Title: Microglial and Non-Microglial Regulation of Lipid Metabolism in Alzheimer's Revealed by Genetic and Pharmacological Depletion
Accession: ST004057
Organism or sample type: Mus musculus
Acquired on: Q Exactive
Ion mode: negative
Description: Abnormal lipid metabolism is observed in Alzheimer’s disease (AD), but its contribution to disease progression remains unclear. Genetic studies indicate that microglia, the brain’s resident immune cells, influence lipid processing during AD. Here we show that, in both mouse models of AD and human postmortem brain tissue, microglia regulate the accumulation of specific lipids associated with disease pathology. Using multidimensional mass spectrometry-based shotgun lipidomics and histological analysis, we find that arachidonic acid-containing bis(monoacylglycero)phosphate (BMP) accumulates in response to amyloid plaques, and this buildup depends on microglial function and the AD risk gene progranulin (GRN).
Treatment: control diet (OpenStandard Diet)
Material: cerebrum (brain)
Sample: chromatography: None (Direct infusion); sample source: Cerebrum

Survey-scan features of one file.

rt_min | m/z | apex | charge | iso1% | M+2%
3.25 | 778.511 | 2.7e5 | - | - | -
3.25 | 686.474 | 2.7e5 | - | - | -
3.25 | 857.515 | 2.3e5 | 1 | 51 | -
3.25 | 786.848 | 2.2e5 | - | - | -
3.25 | 810.526 | 1.9e5 | - | - | -
3.25 | 888.620 | 1.8e5 | 1 | 60 | -
3.25 | 565.437 | 1.6e5 | 1 | 40 | 32
3.25 | 820.850 | 1.6e5 | 1 | 17 | -
3.25 | 794.544 | 1.6e5 | 1 | 40 | 23
3.25 | 592.946 | 1.5e5 | - | - | -
3.25 | 790.534 | 1.5e5 | 1 | 59 | 15
3.25 | 718.463 | 1.4e5 | - | - | -
3.25 | 848.541 | 1.4e5 | 1 | 50 | -
3.25 | 972.831 | 1.4e5 | - | - | -
3.25 | 578.272 | 1.4e5 | 1 | 30 | -
3.25 | 918.831 | 1.2e5 | 1 | 18 | -
3.25 | 766.536 | 1.2e5 | 1 | 44 | 57
3.25 | 973.780 | 1.2e5 | 1 | 62 | -
3.25 | 892.927 | 1.2e5 | 1 | 10 | -
3.25 | 792.934 | 1.2e5 | 1 | 14 | -
3.25 | 602.317 | 1.1e5 | - | - | -
3.25 | 842.930 | 1.1e5 | - | - | -
3.25 | 992.920 | 1.1e5 | - | - | -
3.25 | 675.938 | 1.1e5 | - | - | -
3.25 | 870.943 | 1.0e5 | 1 | 19 | -
3.25 | 824.542 | 1.0e5 | - | - | -
3.25 | 884.534 | 9.9e4 | - | - | -
3.25 | 747.515 | 9.7e4 | - | - | -
3.25 | 925.922 | 9.6e4 | - | - | -
3.35 | 559.951 | 2.0e5 | - | - | -
3.35 | 692.940 | 1.7e5 | - | - | -
3.35 | 659.944 | 1.5e5 | - | - | -
3.35 | 725.935 | 1.2e5 | 1 | 59 | -
3.35 | 775.932 | 1.2e5 | - | - | -
3.36 | 834.526 | 2.4e6 | 1 | 51 | 14
3.36 | 986.834 | 1.6e6 | 1 | 18 | -
3.36 | 952.833 | 1.2e6 | 1 | 16 | -
3.36 | 885.546 | 9.7e5 | 1 | 53 | 15
3.36 | 886.841 | 8.4e5 | 1 | 17 | 2
3.36 | 788.541 | 4.9e5 | - | - | -
3.36 | 708.435 | 3.3e5 | 1 | 43 | 27
3.36 | 778.511 | 2.7e5 | 1 | 40 | 13
3.36 | 686.473 | 2.4e5 | 1 | 43 | 10
3.36 | 883.530 | 2.2e5 | 1 | 48 | -
3.36 | 565.437 | 1.8e5 | 1 | 39 | 31
3.36 | 888.620 | 1.8e5 | 1 | 58 | 28
3.36 | 609.947 | 1.7e5 | 1 | 17 | -
3.36 | 726.369 | 1.7e5 | 1 | 41 | -
3.36 | 742.937 | 1.6e5 | 1 | 9 | -
3.36 | 642.943 | 1.6e5 | - | - | -
3.36 | 820.850 | 1.6e5 | 1 | 16 | -
3.36 | 972.831 | 1.6e5 | 1 | 19 | 35
3.36 | 592.946 | 1.5e5 | 1 | 8 | 17
3.36 | 848.541 | 1.5e5 | 1 | 50 | 14
3.36 | 838.557 | 1.5e5 | - | - | -
3.36 | 790.534 | 1.5e5 | 1 | 58 | 17
3.36 | 794.544 | 1.3e5 | - | - | -
3.36 | 936.934 | 1.3e5 | - | - | -
3.36 | 718.463 | 1.2e5 | 1 | 53 | -
3.36 | 766.536 | 1.2e5 | 1 | 53 | 62
3.36 | 602.317 | 1.2e5 | - | - | -
3.36 | 892.927 | 1.2e5 | 1 | 14 | -
3.36 | 926.930 | 1.2e5 | 1 | 17 | -
3.36 | 792.934 | 1.2e5 | - | - | -
3.36 | 973.780 | 1.2e5 | 1 | 61 | 32
3.36 | 576.952 | 1.1e5 | - | - | -
3.36 | 709.368 | 1.1e5 | - | - | -
3.36 | 709.941 | 1.0e5 | - | - | -
3.36 | 824.542 | 1.0e5 | 1 | 59 | 14
3.36 | 825.929 | 1.0e5 | - | - | -
3.36 | 628.369 | 1.0e5 | 1 | 39 | -
3.36 | 970.936 | 1.0e5 | 1 | 20 | -
3.36 | 875.925 | 1.0e5 | - | - | -
3.36 | 675.938 | 9.9e4 | 1 | 63 | -
3.36 | 992.920 | 9.5e4 | - | - | -
3.45 | 918.831 | 1.4e5 | 1 | 18 | -
3.47 | 860.939 | 9.7e4 | 1 | 18 | -
3.47 | 826.937 | 9.6e4 | - | - | -
3.76 | 835.530 | 1.2e6 | 1 | 34 | 5
3.76 | 885.547 | 1.1e6 | 1 | 51 | 15
3.76 | 778.512 | 3.0e5 | 1 | 42 | -
3.76 | 686.474 | 2.6e5 | 1 | 36 | -
3.76 | 888.621 | 2.4e5 | 1 | 51 | 26
3.76 | 744.480 | 2.2e5 | - | - | -
3.76 | 680.439 | 2.1e5 | - | - | -
3.76 | 726.369 | 1.9e5 | - | - | -
3.76 | 790.535 | 1.6e5 | 1 | 74 | -
3.76 | 838.557 | 1.4e5 | - | - | -
3.76 | 559.951 | 1.4e5 | - | - | -
3.76 | 794.545 | 1.3e5 | 1 | 51 | 36
3.76 | 760.946 | 1.2e5 | - | - | -
3.76 | 766.537 | 1.1e5 | 1 | 53 | 67
3.76 | 709.369 | 1.1e5 | 1 | 37 | -
3.76 | 792.934 | 1.1e5 | - | - | -
3.76 | 892.927 | 1.0e5 | - | - | -
3.76 | 747.515 | 1.0e5 | - | - | -
3.76 | 992.920 | 1.0e5 | - | - | -
3.76 | 710.431 | 1.0e5 | - | - | -
3.76 | 775.932 | 9.8e4 | - | - | -
